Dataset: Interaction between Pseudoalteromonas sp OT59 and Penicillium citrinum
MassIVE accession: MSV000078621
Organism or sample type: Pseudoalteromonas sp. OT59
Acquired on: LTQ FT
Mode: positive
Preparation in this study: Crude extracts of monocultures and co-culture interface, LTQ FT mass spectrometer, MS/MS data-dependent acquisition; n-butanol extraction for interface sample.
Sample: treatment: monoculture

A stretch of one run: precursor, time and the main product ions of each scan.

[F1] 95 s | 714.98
vs [over 50%]: 696.5182 656.3979 601.3434
s [15 to 50%]: 697.3439 695.4617 686.9102 678.3207 670.4545 657.6095 655.6223 654.4311 600.0864 598.5217 597.6359 594.1197 561.5709 560.6626 549.4263

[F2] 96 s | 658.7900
vs [over 50%]: 641.4362 640.4605 614.3445 544.0816
s [15 to 50%]: 639.8364 623.4298 622.2330 600.3362 599.5746 598.2827 597.6018 586.3813 561.2611 560.2367 543.0480 541.9618 540.7299 539.9394

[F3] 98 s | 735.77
vs [over 50%]: 664.3990
s [15 to 50%]: 707.2946 615.6338
m [4 to 15%]: 718.3381 717.5161 716.3823 698.8352 692.3858 691.5508 690.3772 677.3014 676.2737 663.7063 621.2676 620.2828 619.2921 616.8267 507.2379

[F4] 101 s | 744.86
vs [over 50%]: 726.4813 725.3694 701.2111
s [15 to 50%]: 727.4763 708.3739 702.0792 700.6090 686.4440 673.1826 626.0107 556.4493
m [4 to 15%]: 687.3749 674.2363 666.2358 612.4357 555.3732 539.4406 517.2656

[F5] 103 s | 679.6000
vs [over 50%]: 560.3754
s [15 to 50%]: 661.4781 660.4862 637.3307 636.1510 635.1169 621.3151 620.4009 607.3140 562.4638 561.4288 558.5759 543.4574
m [4 to 15%]: 662.3560 643.2954 642.4169 634.3981 559.6443

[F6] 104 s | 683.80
vs [over 50%]: 666.3710 665.3728 500.1686
s [15 to 50%]: 664.5109 639.4966 638.5070 626.1436 624.9113 597.0517 586.1664 569.3468 566.6195 564.5854 517.5073
m [4 to 15%]: 673.8708 667.3794 612.1241 501.3079

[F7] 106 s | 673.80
vs [over 50%]: 656.2450 555.2471
s [15 to 50%]: 655.4772 654.6091 637.2492 635.2040 629.4782 615.3238 613.1770
m [4 to 15%]: 645.2175 630.4990 617.2310 560.2913 559.4517 557.0323 556.0791 518.3754 499.2278

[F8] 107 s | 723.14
vs [over 50%]: 706.2416 705.3096 704.2445 664.3448 606.8646
s [15 to 50%]: 708.0411 687.4576 686.2546 679.3508 678.3791 666.3336 665.4222 662.3177 606.1617 603.9735 557.3975 519.3629 501.3405

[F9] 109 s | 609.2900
vs [over 50%]: 592.3105 591.3156 590.3876 551.2506 550.2200
s [15 to 50%]: 578.3264 572.3269 570.4042 566.3242 565.3282 564.4711 548.1111 535.3986 534.4950 533.4698 528.4165 492.8134 490.7491

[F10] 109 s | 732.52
vs [over 50%]: 714.4626 713.5443 673.4426
s [15 to 50%]: 695.2861 693.0576 689.0298 687.3726 675.4476 674.4359 672.3723 671.3843 616.3832 615.4401 614.6114 613.2616 555.3683 544.4192 503.4319

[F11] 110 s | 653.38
vs [over 50%]: 635.3348 634.3193
s [15 to 50%]: 636.3168 616.3600 615.4479 614.2278 609.4060 608.3129 595.2564 594.2203 592.3160 539.2312 538.1256 521.3419 499.2245
m [4 to 15%]: 622.5082 617.4015 593.3383

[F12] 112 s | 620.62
vs [over 50%]: 499.4897
m [4 to 15%]: 539.4688 500.4698

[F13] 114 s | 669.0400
vs [over 50%]: 651.3853 650.2898 632.2791
s [15 to 50%]: 630.3476 625.3112 624.2834 611.4325 610.5217 608.4055 555.3438 552.3937 550.8692 550.1161 537.4526 534.6555
m [4 to 15%]: 640.0656 607.7051 556.4023

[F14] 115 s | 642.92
vs [over 50%]: 625.4293 624.6322 584.2144 529.2723
s [15 to 50%]: 626.1876 606.1626 600.3666 599.2471 598.2770 585.4756 582.4001 562.5382 528.2670 526.3981 525.6871 523.8318 511.4158 510.3388

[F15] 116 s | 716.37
vs [over 50%]: 698.4469 697.4905 671.2886 655.4487
s [15 to 50%]: 699.3442 687.1329 679.4281 672.2133 658.4812 657.4209 656.5253 644.2294 602.2502 601.0100 600.0824 599.0801 597.0417 562.4306

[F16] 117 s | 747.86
vs [over 50%]: 730.4967 729.2885 728.3845 703.9501 631.1031 560.4606 547.3899
s [15 to 50%]: 737.6505 709.3912 702.5365 689.1492 688.3723 687.5054 686.4315 676.3345 672.4221 629.2900 555.4325

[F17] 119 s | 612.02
vs [over 50%]: 594.2854 593.3927 575.2020 553.2772
s [15 to 50%]: 595.2020 583.2516 576.2872 573.2753 569.2520 567.3549 554.2062 551.1667 540.4157 537.3013 531.4667 495.9067 495.0923
m [4 to 15%]: 497.3334

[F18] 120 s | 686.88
vs [over 50%]: 668.3984 628.2845 555.3123 517.1750
s [15 to 50%]: 670.0472 669.2816 650.2478 630.5259 629.6781 627.1360 612.3342 605.4532 573.3307 570.1887 568.1299 554.6698 499.2963
m [4 to 15%]: 521.2502

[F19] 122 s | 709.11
vs [over 50%]: 692.2798 691.5375 588.5337
s [15 to 50%]: 690.5603 672.2411 650.2465 592.0886 589.6169 587.5115 555.4315
m [4 to 15%]: 664.4337 653.4374 652.2390 651.3024 648.2980 595.3173 572.5238 507.3652

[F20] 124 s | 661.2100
vs [over 50%]: 643.2831 642.3007 544.4316 541.5172
s [15 to 50%]: 625.2776 624.3127 617.3525 616.4687 614.3373 603.2173 602.1382 600.4863 599.8306 588.4092 547.4502 546.4484 545.6285
m [4 to 15%]: 630.0934

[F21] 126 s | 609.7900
vs [over 50%]: 592.2997 591.3085 565.3635 551.2510 549.3502 517.2869
s [15 to 50%]: 593.4209 573.3077 563.1859 552.3554 550.4766 535.3506 529.3186 499.3278 494.2313 493.0911 490.8481 462.4373

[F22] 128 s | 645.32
vs [over 50%]: 627.4121 626.3817
s [15 to 50%]: 614.3259 608.4141 602.2925 601.3304 600.2911 587.5077 586.4351 585.4111 584.3278 528.4785 526.4652 510.4659
m [4 to 15%]: 603.8691 588.5422 564.3186 548.0536

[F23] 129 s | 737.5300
vs [over 50%]: 664.2676
s [15 to 50%]: 719.4965 692.2965 678.3032 666.2860 665.2863 616.6366
m [4 to 15%]: 720.4918 718.4434 709.2927 708.4265 694.2665 693.2373 679.4620 677.5884 676.4788 658.0435 623.3046

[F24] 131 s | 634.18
vs [over 50%]: 615.3356 575.2712
s [15 to 50%]: 616.3717 598.3023 597.2891 595.2639 591.2855 590.2329 589.4087 576.1808 573.9907 573.0979 520.2051 518.0461 517.2003 513.5896
m [4 to 15%]: 551.4043 515.5184

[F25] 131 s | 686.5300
vs [over 50%]: 668.3667 667.3204
s [15 to 50%]: 669.4302 650.2686 649.3114 642.2754 641.2607 630.3453 628.3013 627.3292 612.4830 605.6573 570.0026 569.1937 555.3313 534.4104 517.3318 499.3111

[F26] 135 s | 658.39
vs [over 50%]: 640.2954 639.3525 614.3502
s [15 to 50%]: 641.3147 623.5492 621.4375 615.3181 613.0819 600.5000 599.3655 597.1707 586.3171 577.4335 544.2739 541.6829 540.0294 539.1472
m [4 to 15%]: 527.3590

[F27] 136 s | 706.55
vs [over 50%]: 688.3174 687.3741 585.5249 560.5635
s [15 to 50%]: 690.2002 647.5820 587.6655 586.7202 522.1981 398.4125
m [4 to 15%]: 689.3363 669.3132 648.5701 645.5101 620.2817 619.2388 523.1407 500.1676

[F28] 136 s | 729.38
vs [over 50%]: 711.3329 710.3501 670.3667
s [15 to 50%]: 718.8256 692.1517 685.5304 684.5339 672.3901 671.3942 669.3097 648.5738 615.3990 613.5930 612.8145 611.9922 598.3921 555.1578
m [4 to 15%]: 700.2742

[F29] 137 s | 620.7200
vs [over 50%]: 500.5078
s [15 to 50%]: 602.4846 601.8225 584.2946 577.1579 562.4144 560.4468 540.4944 503.7365 499.5406 419.4230
m [4 to 15%]: 593.1423 582.2091 576.2160 561.5682 539.5170 507.2212 501.9625

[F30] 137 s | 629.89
vs [over 50%]: 612.2456 611.2241 593.2440 571.3511 511.3658
s [15 to 50%]: 591.0399 588.4672 587.4516 586.3241 585.4468 569.4518 559.2764 555.3676 533.4174 512.4968 510.5642
m [4 to 15%]: 532.4962 347.3503
